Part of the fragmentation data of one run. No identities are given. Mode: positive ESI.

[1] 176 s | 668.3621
m/z 184.0859: 84; m/z 201.1008: 72; m/z 212.0829: 491; m/z 213.0860: 83; m/z 229.1359: 999; m/z 230.1402: 144; m/z 309.1354: 72; m/z 326.1606: 76; m/z 440.2443: 485; m/z 441.2471: 146

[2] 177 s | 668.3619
m/z 184.0844: 126; m/z 195.0538: 118; m/z 201.1033: 100; m/z 212.0832: 656; m/z 213.0869: 102; m/z 229.1365: 999; m/z 230.1393: 154; m/z 326.1624: 99; m/z 440.2427: 353; m/z 441.2476: 123

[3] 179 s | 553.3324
m/z 86.0606: 61; m/z 126.0248: 77; m/z 195.0911: 59; m/z 200.1186: 391; m/z 201.1206: 59; m/z 228.1154: 85; m/z 229.1365: 999; m/z 230.1390: 190; m/z 326.1956: 961; m/z 327.1978: 282

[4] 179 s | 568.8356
m/z 143.0900: 171; m/z 197.1043: 73; m/z 213.0674: 151; m/z 226.1013: 155; m/z 230.0949: 999; m/z 231.0950: 112; m/z 245.0976: 168; m/z 339.1896: 199; m/z 468.2399: 225; m/z 469.2485: 78

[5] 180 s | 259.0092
m/z 98.9420: 258; m/z 100.9588: 85; m/z 112.9585: 92; m/z 116.9541: 140; m/z 130.9726: 999; m/z 148.9866: 788; m/z 155.0066: 93; m/z 166.9977: 169; m/z 177.0096: 88; m/z 184.9668: 96

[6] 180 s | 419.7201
m/z 70.0271: 224; m/z 130.9725: 999; m/z 148.9850: 639; m/z 155.0559: 432; m/z 166.9976: 288; m/z 183.1258: 367; m/z 217.1134: 262; m/z 230.0950: 682; m/z 252.1194: 227; m/z 337.2121: 367

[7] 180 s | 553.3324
m/z 70.0264: 47; m/z 120.0512: 45; m/z 155.0923: 51; m/z 200.1188: 262; m/z 228.1149: 51; m/z 229.1360: 626; m/z 230.1399: 129; m/z 326.1951: 999; m/z 327.1977: 145; m/z 388.8811: 66

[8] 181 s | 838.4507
m/z 230.0952: 380; m/z 245.1113: 208; m/z 337.2125: 744; m/z 365.2090: 758; m/z 366.2122: 196; m/z 594.3232: 999; m/z 595.3268: 382; m/z 609.3391: 299; m/z 644.0112: 316; m/z 838.4478: 588

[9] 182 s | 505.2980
m/z 70.0260: 163; m/z 86.0603: 48; m/z 130.9716: 54; m/z 136.0472: 286; m/z 137.0500: 82; m/z 148.9869: 53; m/z 183.1242: 52; m/z 229.1357: 999; m/z 230.1385: 142; m/z 249.1414: 218

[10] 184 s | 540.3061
m/z 70.0256: 97; m/z 183.0907: 132; m/z 200.1176: 573; m/z 201.1202: 100; m/z 215.1191: 999; m/z 216.1211: 133; m/z 228.1182: 147; m/z 316.1743: 96; m/z 409.2375: 175; m/z 537.2979: 123

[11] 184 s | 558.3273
m/z 70.0261: 83; m/z 126.0258: 57; m/z 171.1248: 83; m/z 195.0915: 56; m/z 199.1237: 66; m/z 263.1230: 999; m/z 264.1256: 202; m/z 360.1821: 969; m/z 361.1854: 313; m/z 362.1865: 32

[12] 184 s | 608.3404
m/z 70.0261: 150; m/z 116.0396: 166; m/z 183.1265: 712; m/z 195.0908: 194; m/z 211.1245: 644; m/z 320.1484: 999; m/z 321.1532: 198; m/z 326.1963: 313; m/z 380.1819: 171; m/z 433.2372: 162

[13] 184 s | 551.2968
m/z 70.0259: 50; m/z 86.0597: 56; m/z 141.0746: 52; m/z 183.0898: 88; m/z 200.1181: 291; m/z 228.1153: 129; m/z 229.1361: 463; m/z 326.1953: 999; m/z 327.1990: 127; m/z 437.7300: 120

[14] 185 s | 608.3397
m/z 116.0393: 172; m/z 183.1263: 604; m/z 195.0913: 166; m/z 211.1236: 624; m/z 283.1251: 212; m/z 320.1491: 999; m/z 321.1521: 202; m/z 326.1956: 243; m/z 380.1844: 147; m/z 433.2385: 153

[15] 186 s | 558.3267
m/z 70.0259: 72; m/z 126.0250: 66; m/z 171.1243: 121; m/z 195.0915: 67; m/z 199.1222: 79; m/z 263.1233: 999; m/z 264.1259: 197; m/z 360.1826: 820; m/z 361.1843: 275; m/z 370.8696: 33

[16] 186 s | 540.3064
m/z 86.0599: 89; m/z 141.0746: 131; m/z 200.1190: 612; m/z 211.1261: 93; m/z 215.1193: 999; m/z 216.1218: 226; m/z 228.1179: 101; m/z 308.1834: 146; m/z 409.2357: 157; m/z 537.3005: 92

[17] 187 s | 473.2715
m/z 70.0262: 170; m/z 120.0507: 98; m/z 183.1271: 72; m/z 217.1143: 313; m/z 218.1179: 84; m/z 229.1360: 999; m/z 230.1393: 198; m/z 245.1106: 58; m/z 376.2118: 49

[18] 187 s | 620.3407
m/z 331.9420: 110; m/z 393.9617: 233; m/z 413.9697: 161; m/z 415.9654: 134; m/z 455.9821: 191; m/z 475.9889: 219; m/z 477.9850: 366; m/z 540.0037: 999; m/z 541.0056: 132; m/z 558.0158: 340

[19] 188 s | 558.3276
m/z 70.0253: 134; m/z 130.9711: 81; m/z 171.1253: 104; m/z 195.0923: 146; m/z 235.1006: 116; m/z 263.1238: 999; m/z 264.1262: 165; m/z 360.1811: 800; m/z 361.1857: 248; m/z 388.8857: 140

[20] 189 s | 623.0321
m/z 331.9424: 118; m/z 393.9631: 214; m/z 413.9695: 137; m/z 415.9666: 140; m/z 455.9829: 192; m/z 475.9887: 193; m/z 477.9846: 371; m/z 540.0030: 999; m/z 558.0143: 342; m/z 623.0323: 881

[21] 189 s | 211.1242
m/z 70.0262: 719; m/z 98.0262: 414; m/z 114.0597: 296; m/z 122.9946: 195; m/z 130.9720: 169; m/z 134.9953: 147; m/z 138.1005: 651; m/z 154.0478: 999; m/z 183.1264: 290; m/z 211.1232: 798

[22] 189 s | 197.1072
m/z 70.0261: 362; m/z 72.0428: 128; m/z 98.0254: 335; m/z 100.0435: 146; m/z 124.0826: 526; m/z 137.0453: 119; m/z 153.0405: 285; m/z 154.0477: 999; m/z 169.1091: 272; m/z 197.1080: 402

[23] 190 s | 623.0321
m/z 331.9427: 109; m/z 393.9633: 217; m/z 413.9697: 130; m/z 415.9666: 141; m/z 455.9811: 188; m/z 475.9884: 218; m/z 477.9855: 387; m/z 540.0035: 999; m/z 558.0151: 325; m/z 623.0317: 879

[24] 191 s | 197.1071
m/z 70.0260: 360; m/z 72.0414: 140; m/z 98.0259: 392; m/z 100.0432: 130; m/z 111.9964: 105; m/z 124.0818: 431; m/z 141.1114: 249; m/z 154.0480: 999; m/z 169.1106: 232; m/z 197.1061: 410

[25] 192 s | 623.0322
m/z 331.9419: 122; m/z 393.9632: 239; m/z 413.9697: 154; m/z 415.9651: 124; m/z 455.9826: 164; m/z 475.9891: 215; m/z 477.9846: 367; m/z 540.0034: 999; m/z 558.0139: 335; m/z 623.0319: 902

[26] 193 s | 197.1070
m/z 70.0265: 550; m/z 72.0421: 139; m/z 98.0264: 578; m/z 124.0826: 631; m/z 141.1115: 308; m/z 153.0380: 291; m/z 154.0477: 999; m/z 155.0493: 159; m/z 169.1095: 368; m/z 197.1061: 520

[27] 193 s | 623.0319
m/z 331.9428: 115; m/z 393.9626: 240; m/z 413.9691: 149; m/z 415.9651: 133; m/z 455.9823: 184; m/z 475.9890: 214; m/z 477.9850: 381; m/z 540.0036: 999; m/z 558.0150: 360; m/z 623.0312: 916

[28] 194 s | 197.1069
m/z 70.0258: 254; m/z 72.0427: 142; m/z 98.0263: 374; m/z 124.0817: 566; m/z 141.1117: 210; m/z 153.0392: 161; m/z 154.0477: 999; m/z 155.0510: 158; m/z 169.1093: 270; m/z 197.1068: 467

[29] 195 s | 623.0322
m/z 331.9421: 134; m/z 393.9631: 246; m/z 413.9698: 155; m/z 415.9662: 135; m/z 455.9820: 196; m/z 475.9896: 269; m/z 477.9855: 387; m/z 540.0032: 999; m/z 558.0146: 337; m/z 623.0317: 844

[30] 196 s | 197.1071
m/z 70.0264: 446; m/z 98.0255: 437; m/z 100.0436: 88; m/z 124.0822: 515; m/z 124.9901: 112; m/z 141.1111: 178; m/z 153.0397: 135; m/z 154.0477: 999; m/z 169.1097: 213; m/z 197.1068: 486

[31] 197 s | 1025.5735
m/z 455.2595: 193; m/z 583.3202: 305; m/z 584.3198: 233; m/z 653.4019: 154; m/z 781.4617: 401; m/z 782.4562: 218; m/z 827.4335: 999; m/z 828.4374: 487; m/z 829.4275: 169; m/z 1025.5760: 555

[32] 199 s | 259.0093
m/z 98.9427: 219; m/z 112.9592: 145; m/z 130.9725: 999; m/z 148.9851: 795; m/z 155.0049: 80; m/z 166.9574: 76; m/z 166.9974: 150; m/z 177.0098: 68; m/z 197.1076: 74; m/z 235.0700: 74

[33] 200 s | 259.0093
m/z 98.9419: 161; m/z 112.9612: 125; m/z 116.9538: 97; m/z 130.9725: 999; m/z 136.9887: 103; m/z 148.9857: 834; m/z 166.9537: 92; m/z 166.9989: 397; m/z 177.0096: 107; m/z 184.9668: 84

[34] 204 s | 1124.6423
m/z 342.1707: 101; m/z 455.2590: 129; m/z 583.3221: 415; m/z 653.4046: 107; m/z 781.4658: 423; m/z 782.4670: 217; m/z 926.5026: 999; m/z 927.5051: 505; m/z 928.5075: 124; m/z 1124.6426: 422

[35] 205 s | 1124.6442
m/z 342.1689: 104; m/z 455.2554: 150; m/z 472.2364: 107; m/z 583.3245: 432; m/z 781.4645: 418; m/z 782.4659: 191; m/z 926.5026: 999; m/z 927.5051: 511; m/z 928.5142: 122; m/z 1124.6410: 417

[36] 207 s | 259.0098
m/z 98.9417: 239; m/z 112.9582: 113; m/z 116.9545: 55; m/z 130.9731: 999; m/z 134.9684: 59; m/z 148.9856: 697; m/z 166.9540: 75; m/z 166.9965: 304; m/z 184.9648: 84; m/z 197.1058: 62

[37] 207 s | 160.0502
m/z 83.9802: 137; m/z 92.9857: 329; m/z 111.9975: 119; m/z 115.0236: 166; m/z 117.0257: 79; m/z 130.0360: 999; m/z 131.0397: 85; m/z 132.0510: 198; m/z 143.0454: 280; m/z 160.0512: 265

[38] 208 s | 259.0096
m/z 98.9425: 120; m/z 100.9567: 72; m/z 107.0139: 64; m/z 112.9601: 97; m/z 130.9729: 999; m/z 136.9893: 59; m/z 148.9861: 726; m/z 166.9538: 150; m/z 166.9984: 293; m/z 184.9668: 65

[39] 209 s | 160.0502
m/z 83.9783: 191; m/z 92.9854: 350; m/z 111.9960: 256; m/z 115.0233: 145; m/z 117.0264: 210; m/z 130.0363: 999; m/z 130.9718: 226; m/z 132.0515: 199; m/z 143.0455: 170; m/z 160.0499: 278

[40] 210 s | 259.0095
m/z 98.9405: 132; m/z 112.9593: 89; m/z 116.9563: 67; m/z 130.9723: 999; m/z 136.9876: 57; m/z 148.9852: 745; m/z 158.9982: 54; m/z 166.9530: 83; m/z 166.9982: 388; m/z 184.9669: 95

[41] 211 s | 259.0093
m/z 98.9425: 134; m/z 112.9591: 153; m/z 116.9556: 59; m/z 130.9727: 999; m/z 148.9849: 769; m/z 166.9537: 87; m/z 166.9978: 238; m/z 177.0065: 46; m/z 187.0050: 47; m/z 223.0282: 58

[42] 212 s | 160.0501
m/z 83.9788: 152; m/z 92.9859: 310; m/z 115.0220: 144; m/z 117.0261: 95; m/z 130.0358: 999; m/z 130.9727: 99; m/z 131.0421: 99; m/z 132.0514: 160; m/z 143.0461: 231; m/z 160.0496: 275

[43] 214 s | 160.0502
m/z 83.9789: 124; m/z 92.9860: 369; m/z 111.9963: 127; m/z 112.9602: 117; m/z 115.0235: 175; m/z 117.0257: 137; m/z 130.0356: 999; m/z 132.0526: 259; m/z 143.0452: 254; m/z 160.0512: 241

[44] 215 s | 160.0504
m/z 82.9447: 88; m/z 92.9853: 311; m/z 111.9961: 140; m/z 115.0242: 141; m/z 117.0270: 179; m/z 130.0358: 999; m/z 131.0424: 80; m/z 132.0512: 235; m/z 143.0458: 215; m/z 160.0506: 336

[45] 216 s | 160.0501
m/z 82.9439: 105; m/z 83.9788: 126; m/z 92.9861: 256; m/z 115.0230: 329; m/z 117.0261: 206; m/z 130.0361: 999; m/z 131.0410: 109; m/z 132.0522: 367; m/z 143.0442: 314; m/z 160.0504: 346

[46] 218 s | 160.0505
m/z 82.9437: 96; m/z 83.9785: 112; m/z 92.9852: 223; m/z 115.0219: 230; m/z 117.0270: 138; m/z 130.0359: 999; m/z 132.0508: 221; m/z 142.0365: 114; m/z 143.0484: 209; m/z 160.0507: 211

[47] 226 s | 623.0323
m/z 331.9426: 96; m/z 393.9629: 247; m/z 413.9702: 159; m/z 415.9657: 141; m/z 455.9826: 189; m/z 475.9889: 218; m/z 477.9838: 387; m/z 540.0034: 999; m/z 558.0146: 330; m/z 623.0316: 893

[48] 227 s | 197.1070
m/z 70.0259: 491; m/z 98.0262: 415; m/z 100.0430: 178; m/z 124.0821: 553; m/z 141.1105: 211; m/z 153.0405: 154; m/z 154.0470: 999; m/z 155.0546: 114; m/z 169.1094: 473; m/z 197.1079: 373

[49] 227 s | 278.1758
m/z 91.0192: 434; m/z 105.0373: 533; m/z 117.0390: 617; m/z 155.0596: 369; m/z 179.0620: 351; m/z 191.0635: 999; m/z 205.0804: 512; m/z 218.0896: 694; m/z 233.1142: 812; m/z 278.1754: 403

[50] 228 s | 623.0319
m/z 331.9438: 105; m/z 393.9633: 215; m/z 413.9705: 133; m/z 415.9657: 139; m/z 455.9820: 175; m/z 475.9897: 207; m/z 477.9854: 362; m/z 540.0045: 999; m/z 558.0154: 322; m/z 623.0320: 933

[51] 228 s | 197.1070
m/z 70.0262: 412; m/z 72.0421: 113; m/z 98.0259: 430; m/z 124.0821: 408; m/z 137.0434: 90; m/z 141.1129: 151; m/z 153.0403: 120; m/z 154.0471: 999; m/z 169.1085: 378; m/z 197.1070: 415

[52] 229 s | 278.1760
m/z 91.0192: 540; m/z 105.0373: 556; m/z 117.0389: 680; m/z 155.0593: 396; m/z 179.0618: 353; m/z 191.0637: 999; m/z 204.0722: 332; m/z 205.0802: 525; m/z 218.0894: 668; m/z 233.1142: 719

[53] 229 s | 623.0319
m/z 331.9430: 103; m/z 393.9627: 226; m/z 413.9706: 140; m/z 415.9646: 132; m/z 455.9821: 167; m/z 475.9891: 201; m/z 477.9856: 338; m/z 540.0037: 999; m/z 558.0144: 319; m/z 623.0314: 888

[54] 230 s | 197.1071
m/z 70.0263: 502; m/z 72.0418: 123; m/z 98.0258: 377; m/z 111.9966: 100; m/z 124.0826: 412; m/z 141.1103: 146; m/z 153.0392: 97; m/z 154.0480: 999; m/z 169.1086: 453; m/z 197.1068: 361

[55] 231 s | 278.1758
m/z 91.0193: 484; m/z 105.0371: 563; m/z 117.0388: 649; m/z 155.0595: 367; m/z 179.0618: 357; m/z 191.0634: 999; m/z 204.0717: 337; m/z 205.0799: 524; m/z 218.0890: 648; m/z 233.1143: 674

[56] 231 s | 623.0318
m/z 331.9430: 118; m/z 393.9626: 228; m/z 413.9700: 148; m/z 415.9658: 140; m/z 455.9821: 189; m/z 475.9893: 221; m/z 477.9846: 404; m/z 540.0034: 999; m/z 558.0151: 316; m/z 623.0316: 882

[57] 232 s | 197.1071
m/z 70.0264: 401; m/z 72.0426: 223; m/z 98.0259: 398; m/z 100.0417: 122; m/z 124.0822: 403; m/z 141.1100: 107; m/z 153.0408: 193; m/z 154.0478: 999; m/z 169.1090: 390; m/z 197.1077: 469

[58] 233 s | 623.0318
m/z 331.9423: 119; m/z 393.9628: 216; m/z 413.9690: 146; m/z 415.9659: 136; m/z 455.9823: 208; m/z 475.9895: 219; m/z 477.9843: 404; m/z 540.0042: 999; m/z 558.0144: 340; m/z 623.0320: 895

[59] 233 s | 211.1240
m/z 70.0264: 584; m/z 86.0604: 378; m/z 98.0258: 648; m/z 114.0597: 386; m/z 122.9939: 163; m/z 138.0995: 564; m/z 153.0397: 160; m/z 154.0476: 999; m/z 183.1272: 494; m/z 211.1236: 974

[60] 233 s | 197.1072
m/z 70.0268: 362; m/z 72.0418: 167; m/z 98.0262: 553; m/z 124.0818: 320; m/z 124.9897: 106; m/z 141.1112: 243; m/z 153.0390: 143; m/z 154.0478: 999; m/z 169.1092: 226; m/z 197.1066: 392

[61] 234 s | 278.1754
m/z 91.0191: 518; m/z 105.0367: 671; m/z 117.0379: 569; m/z 155.0597: 417; m/z 178.0538: 404; m/z 191.0632: 999; m/z 204.0730: 389; m/z 205.0790: 509; m/z 218.0887: 591; m/z 233.1157: 576

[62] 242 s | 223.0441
m/z 150.9975: 74; m/z 169.0112: 81; m/z 190.9790: 687; m/z 191.9798: 80; m/z 192.9753: 65; m/z 196.9543: 61; m/z 207.0119: 706; m/z 208.9917: 999; m/z 209.9922: 122; m/z 210.9892: 92

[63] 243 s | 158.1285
m/z 82.9443: 117; m/z 83.9794: 202; m/z 92.9855: 531; m/z 111.9952: 241; m/z 117.0252: 160; m/z 130.0363: 999; m/z 130.9725: 134; m/z 132.0527: 151; m/z 142.0379: 95; m/z 143.0467: 174

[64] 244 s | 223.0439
m/z 73.0081: 70; m/z 150.9977: 83; m/z 169.0123: 78; m/z 190.9792: 595; m/z 191.9795: 69; m/z 207.0120: 759; m/z 208.0142: 71; m/z 208.9915: 999; m/z 209.9914: 115; m/z 210.9897: 78

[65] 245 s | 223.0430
m/z 73.0093: 69; m/z 150.9969: 110; m/z 169.0105: 76; m/z 190.9791: 681; m/z 192.9756: 104; m/z 196.9538: 81; m/z 207.0119: 566; m/z 208.9907: 999; m/z 209.9921: 185; m/z 210.9898: 115

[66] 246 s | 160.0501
m/z 92.9853: 224; m/z 111.9952: 110; m/z 115.0218: 140; m/z 117.0251: 163; m/z 130.0358: 999; m/z 131.0409: 165; m/z 132.0529: 206; m/z 143.0451: 274; m/z 148.9840: 133; m/z 160.0503: 352

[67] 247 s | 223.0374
m/z 98.9436: 90; m/z 130.9734: 235; m/z 150.9961: 116; m/z 190.9783: 665; m/z 191.9765: 85; m/z 207.0114: 467; m/z 208.0119: 158; m/z 208.9921: 999; m/z 209.9911: 169; m/z 210.9902: 88

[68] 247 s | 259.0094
m/z 98.9423: 140; m/z 100.9579: 46; m/z 112.9597: 81; m/z 124.9882: 43; m/z 130.9728: 999; m/z 131.9768: 48; m/z 148.9849: 695; m/z 166.9524: 66; m/z 166.9975: 303; m/z 184.9642: 126

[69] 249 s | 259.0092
m/z 83.9785: 41; m/z 98.9416: 118; m/z 112.9602: 73; m/z 116.9546: 42; m/z 130.9726: 999; m/z 148.9860: 733; m/z 166.9534: 57; m/z 166.9981: 351; m/z 197.1062: 42; m/z 223.0266: 35

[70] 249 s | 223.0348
m/z 98.9429: 259; m/z 112.9595: 204; m/z 130.9737: 269; m/z 148.9854: 191; m/z 164.9610: 164; m/z 190.9801: 999; m/z 207.0117: 824; m/z 208.0108: 177; m/z 208.9918: 952; m/z 210.9880: 241

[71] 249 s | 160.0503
m/z 82.9445: 93; m/z 92.9850: 215; m/z 115.0233: 229; m/z 117.0264: 83; m/z 130.0362: 999; m/z 131.0408: 80; m/z 132.0513: 214; m/z 142.0365: 102; m/z 143.0467: 162; m/z 160.0495: 303

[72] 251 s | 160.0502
m/z 83.9776: 120; m/z 92.9858: 433; m/z 115.0234: 165; m/z 117.0282: 127; m/z 130.0356: 999; m/z 130.9721: 102; m/z 131.0396: 140; m/z 132.0517: 127; m/z 143.0452: 348; m/z 160.0516: 270

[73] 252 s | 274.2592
m/z 70.0260: 35; m/z 88.0399: 87; m/z 102.0596: 45; m/z 106.0540: 62; m/z 107.0565: 22; m/z 130.9726: 23; m/z 191.0660: 26; m/z 230.2320: 43; m/z 256.2474: 196; m/z 274.2590: 999

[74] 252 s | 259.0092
m/z 98.9429: 91; m/z 112.9594: 93; m/z 116.9559: 42; m/z 130.9723: 999; m/z 148.9853: 750; m/z 166.9542: 78; m/z 166.9972: 247; m/z 184.9666: 46

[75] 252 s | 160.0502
m/z 92.9864: 203; m/z 111.9963: 93; m/z 112.9585: 66; m/z 115.0230: 186; m/z 117.0261: 139; m/z 130.0365: 999; m/z 130.9723: 66; m/z 132.0516: 270; m/z 143.0456: 182; m/z 160.0498: 208

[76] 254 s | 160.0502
m/z 83.9802: 135; m/z 92.9854: 408; m/z 98.9867: 82; m/z 112.9584: 99; m/z 115.0233: 238; m/z 117.0270: 262; m/z 130.0360: 999; m/z 132.0513: 286; m/z 143.0458: 352; m/z 160.0504: 375

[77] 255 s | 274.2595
m/z 70.0262: 53; m/z 88.0406: 133; m/z 102.0585: 59; m/z 106.0532: 98; m/z 130.9711: 45; m/z 148.9835: 36; m/z 212.2186: 58; m/z 230.2271: 53; m/z 256.2488: 207; m/z 274.2585: 999

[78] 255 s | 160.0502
m/z 82.9449: 82; m/z 92.9852: 354; m/z 111.9962: 69; m/z 117.0267: 268; m/z 130.0358: 999; m/z 130.9733: 82; m/z 131.0412: 142; m/z 132.0514: 240; m/z 143.0455: 344; m/z 160.0494: 275

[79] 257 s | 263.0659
m/z 132.0159: 92; m/z 206.0629: 83; m/z 207.0700: 35; m/z 208.0558: 46; m/z 217.0564: 37; m/z 219.0717: 188; m/z 234.0606: 80; m/z 235.0683: 341; m/z 236.0692: 43; m/z 263.0653: 999

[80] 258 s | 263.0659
m/z 132.0154: 126; m/z 180.0572: 51; m/z 206.0638: 120; m/z 208.0558: 60; m/z 217.0565: 52; m/z 219.0722: 217; m/z 234.0608: 108; m/z 235.0686: 372; m/z 236.0712: 55; m/z 263.0659: 999

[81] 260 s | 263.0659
m/z 132.0155: 126; m/z 206.0630: 101; m/z 207.0696: 67; m/z 208.0559: 65; m/z 217.0574: 54; m/z 219.0719: 210; m/z 234.0610: 96; m/z 235.0684: 382; m/z 236.0701: 43; m/z 263.0656: 999

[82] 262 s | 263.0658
m/z 132.0160: 130; m/z 206.0633: 113; m/z 207.0707: 56; m/z 208.0573: 54; m/z 217.0569: 47; m/z 219.0724: 239; m/z 234.0609: 122; m/z 235.0682: 383; m/z 236.0715: 54; m/z 263.0656: 999

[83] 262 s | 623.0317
m/z 331.9426: 105; m/z 393.9628: 233; m/z 413.9704: 149; m/z 415.9648: 126; m/z 455.9814: 186; m/z 475.9898: 225; m/z 477.9851: 369; m/z 540.0037: 999; m/z 558.0148: 313; m/z 623.0312: 864

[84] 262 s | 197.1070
m/z 70.0265: 257; m/z 72.0417: 181; m/z 98.0260: 393; m/z 124.0825: 260; m/z 141.1119: 92; m/z 153.0405: 132; m/z 154.0478: 999; m/z 155.0520: 102; m/z 169.1087: 317; m/z 197.1077: 547

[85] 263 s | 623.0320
m/z 331.9430: 126; m/z 393.9627: 212; m/z 413.9702: 111; m/z 415.9650: 135; m/z 455.9824: 201; m/z 475.9892: 228; m/z 477.9846: 383; m/z 540.0036: 999; m/z 558.0146: 302; m/z 623.0319: 791

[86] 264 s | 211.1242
m/z 70.0262: 612; m/z 86.0608: 302; m/z 98.0262: 618; m/z 114.0605: 399; m/z 138.0996: 694; m/z 153.0413: 133; m/z 154.0473: 889; m/z 155.1296: 169; m/z 183.1268: 420; m/z 211.1236: 999

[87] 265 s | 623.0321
m/z 331.9433: 138; m/z 393.9625: 270; m/z 413.9707: 166; m/z 415.9659: 158; m/z 455.9823: 219; m/z 475.9892: 231; m/z 477.9853: 376; m/z 540.0040: 999; m/z 558.0148: 337; m/z 623.0311: 814

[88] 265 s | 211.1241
m/z 70.0258: 482; m/z 86.0612: 261; m/z 98.0261: 797; m/z 114.0612: 329; m/z 138.0995: 739; m/z 154.0480: 839; m/z 155.1287: 182; m/z 166.1001: 118; m/z 183.1262: 425; m/z 211.1237: 999

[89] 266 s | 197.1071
m/z 70.0255: 418; m/z 72.0419: 174; m/z 98.0263: 426; m/z 124.0825: 402; m/z 141.1103: 215; m/z 153.0414: 171; m/z 154.0473: 999; m/z 169.1092: 376; m/z 180.0760: 94; m/z 197.1068: 480

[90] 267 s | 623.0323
m/z 331.9424: 110; m/z 393.9622: 243; m/z 413.9700: 143; m/z 415.9652: 119; m/z 455.9819: 181; m/z 475.9890: 210; m/z 477.9843: 375; m/z 540.0035: 999; m/z 558.0154: 326; m/z 623.0319: 918

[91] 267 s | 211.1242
m/z 70.0269: 565; m/z 86.0616: 232; m/z 98.0258: 650; m/z 114.0606: 288; m/z 130.9719: 235; m/z 138.0995: 664; m/z 154.0472: 999; m/z 155.1279: 274; m/z 183.1255: 484; m/z 211.1231: 772

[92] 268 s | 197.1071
m/z 70.0260: 480; m/z 72.0424: 152; m/z 98.0262: 471; m/z 124.0828: 697; m/z 141.1113: 131; m/z 153.0404: 127; m/z 154.0477: 999; m/z 169.1089: 493; m/z 180.0784: 133; m/z 197.1079: 484

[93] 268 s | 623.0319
m/z 331.9425: 146; m/z 393.9615: 256; m/z 413.9701: 158; m/z 415.9654: 150; m/z 455.9818: 222; m/z 475.9884: 250; m/z 477.9850: 410; m/z 540.0037: 999; m/z 558.0146: 355; m/z 623.0312: 816

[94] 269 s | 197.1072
m/z 70.0265: 327; m/z 72.0429: 135; m/z 98.0259: 400; m/z 100.0431: 150; m/z 124.0818: 443; m/z 124.9897: 107; m/z 141.1116: 116; m/z 154.0483: 999; m/z 169.1089: 306; m/z 197.1070: 388

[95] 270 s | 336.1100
m/z 130.9737: 27; m/z 148.9858: 21; m/z 166.9936: 19; m/z 308.0737: 103; m/z 336.1093: 999

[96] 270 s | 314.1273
m/z 130.9722: 64; m/z 148.9849: 119; m/z 184.0892: 58; m/z 187.0060: 106; m/z 205.0188: 134; m/z 212.0862: 168; m/z 213.0914: 52; m/z 223.0307: 69; m/z 268.0816: 999; m/z 269.0832: 184

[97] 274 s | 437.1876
m/z 130.9714: 108; m/z 148.9866: 65; m/z 166.9521: 28; m/z 195.0014: 27; m/z 197.1087: 35; m/z 228.9504: 75; m/z 246.9644: 97; m/z 319.0838: 27; m/z 437.1888: 999

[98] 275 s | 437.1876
m/z 130.9750: 123; m/z 148.9825: 40; m/z 166.9956: 61; m/z 215.0167: 34; m/z 437.1881: 999

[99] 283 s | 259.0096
m/z 98.9402: 59; m/z 107.0132: 39; m/z 112.9603: 176; m/z 116.9557: 43; m/z 118.9717: 37; m/z 130.9724: 999; m/z 148.9855: 744; m/z 166.9534: 184; m/z 166.9987: 304; m/z 184.9662: 110

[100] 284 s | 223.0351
m/z 130.9726: 219; m/z 148.9853: 137; m/z 150.9968: 150; m/z 169.0105: 129; m/z 190.9792: 655; m/z 191.9824: 108; m/z 192.9765: 108; m/z 207.0112: 671; m/z 208.9917: 999; m/z 210.9896: 121

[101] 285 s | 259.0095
m/z 98.9429: 50; m/z 100.9582: 52; m/z 112.9586: 55; m/z 130.9729: 999; m/z 136.0480: 36; m/z 148.9849: 657; m/z 166.9544: 75; m/z 166.9986: 231; m/z 219.0708: 44; m/z 223.0275: 34

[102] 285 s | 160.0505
m/z 92.9852: 199; m/z 115.0232: 176; m/z 117.0268: 189; m/z 120.0234: 87; m/z 130.0359: 999; m/z 132.0513: 190; m/z 143.0457: 262; m/z 148.9861: 58; m/z 158.0366: 48; m/z 160.0491: 330

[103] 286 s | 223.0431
m/z 73.0086: 110; m/z 150.9979: 108; m/z 169.0112: 108; m/z 190.9791: 787; m/z 191.9801: 88; m/z 196.9549: 92; m/z 207.0115: 676; m/z 208.9912: 999; m/z 209.9914: 112; m/z 210.9916: 97

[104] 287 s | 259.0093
m/z 98.9414: 60; m/z 112.9597: 88; m/z 118.9703: 65; m/z 130.9723: 999; m/z 131.9756: 63; m/z 148.9848: 437; m/z 166.9544: 78; m/z 166.9984: 245; m/z 168.9513: 67; m/z 223.0299: 65

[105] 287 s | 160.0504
m/z 83.9793: 134; m/z 92.9857: 198; m/z 115.0243: 401; m/z 117.0255: 183; m/z 130.0363: 999; m/z 130.9716: 134; m/z 131.0410: 129; m/z 132.0512: 286; m/z 143.0462: 333; m/z 160.0505: 401

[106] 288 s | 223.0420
m/z 73.0090: 113; m/z 130.9727: 102; m/z 150.9980: 78; m/z 169.0087: 117; m/z 190.9795: 554; m/z 191.9792: 91; m/z 207.0114: 701; m/z 208.9915: 999; m/z 209.9912: 156; m/z 210.9890: 140

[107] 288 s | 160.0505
m/z 83.9790: 83; m/z 92.9865: 192; m/z 115.0229: 214; m/z 117.0260: 202; m/z 120.0240: 96; m/z 130.0359: 999; m/z 131.0395: 152; m/z 132.0519: 130; m/z 143.0455: 285; m/z 160.0499: 245

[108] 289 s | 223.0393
m/z 73.0079: 86; m/z 112.9636: 120; m/z 130.9721: 332; m/z 148.9864: 166; m/z 167.0335: 106; m/z 169.0088: 138; m/z 170.0096: 84; m/z 190.9778: 391; m/z 207.0115: 455; m/z 208.9923: 999

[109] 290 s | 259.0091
m/z 98.0285: 44; m/z 98.9417: 56; m/z 112.9599: 155; m/z 118.9692: 43; m/z 130.9725: 999; m/z 148.9860: 665; m/z 166.9525: 54; m/z 166.9984: 197; m/z 168.9520: 45; m/z 184.9640: 39

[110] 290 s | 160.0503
m/z 83.9790: 74; m/z 92.9850: 177; m/z 98.9417: 73; m/z 115.0226: 329; m/z 117.0274: 130; m/z 130.0357: 999; m/z 131.0397: 117; m/z 132.0518: 260; m/z 143.0462: 240; m/z 160.0496: 370

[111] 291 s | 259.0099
m/z 98.9398: 92; m/z 100.9553: 41; m/z 112.9593: 71; m/z 130.9727: 999; m/z 131.9751: 82; m/z 148.9856: 703; m/z 166.9991: 203; m/z 184.9674: 74; m/z 223.0294: 50

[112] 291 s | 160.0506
m/z 92.9860: 219; m/z 115.0233: 250; m/z 117.0262: 92; m/z 120.0248: 66; m/z 130.0367: 999; m/z 130.9721: 84; m/z 131.0419: 110; m/z 132.0512: 271; m/z 143.0456: 240; m/z 160.0522: 196

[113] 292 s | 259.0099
m/z 98.9419: 99; m/z 100.9578: 47; m/z 112.9595: 118; m/z 130.9727: 999; m/z 148.9848: 729; m/z 166.9518: 88; m/z 166.9984: 353; m/z 184.9653: 49

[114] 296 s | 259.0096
m/z 98.9414: 79; m/z 100.9578: 93; m/z 112.9602: 151; m/z 130.9722: 999; m/z 134.9687: 51; m/z 148.9859: 980; m/z 166.9533: 57; m/z 166.9983: 334; m/z 197.1094: 58; m/z 223.0321: 108

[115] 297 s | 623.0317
m/z 331.9434: 104; m/z 393.9634: 240; m/z 413.9695: 145; m/z 415.9654: 138; m/z 455.9818: 198; m/z 475.9894: 207; m/z 477.9851: 376; m/z 540.0043: 999; m/z 558.0147: 352; m/z 623.0318: 798

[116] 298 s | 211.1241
m/z 70.0261: 404; m/z 86.0597: 151; m/z 98.0261: 563; m/z 114.0594: 257; m/z 138.0993: 438; m/z 154.0481: 999; m/z 155.0535: 108; m/z 155.1268: 175; m/z 183.1259: 311; m/z 211.1245: 703

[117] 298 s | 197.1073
m/z 70.0260: 313; m/z 98.0264: 445; m/z 100.0417: 119; m/z 124.0823: 351; m/z 137.0450: 105; m/z 141.1091: 173; m/z 153.0393: 93; m/z 154.0475: 999; m/z 169.1103: 365; m/z 197.1081: 408

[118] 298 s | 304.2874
m/z 91.0191: 999; m/z 92.0214: 52; m/z 148.9854: 40; m/z 212.2180: 877; m/z 213.2214: 146; m/z 304.2869: 644

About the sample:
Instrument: impact HD
Sample: run type: pooled QC
Title: Human Skin Microbiome Isolates
Accession: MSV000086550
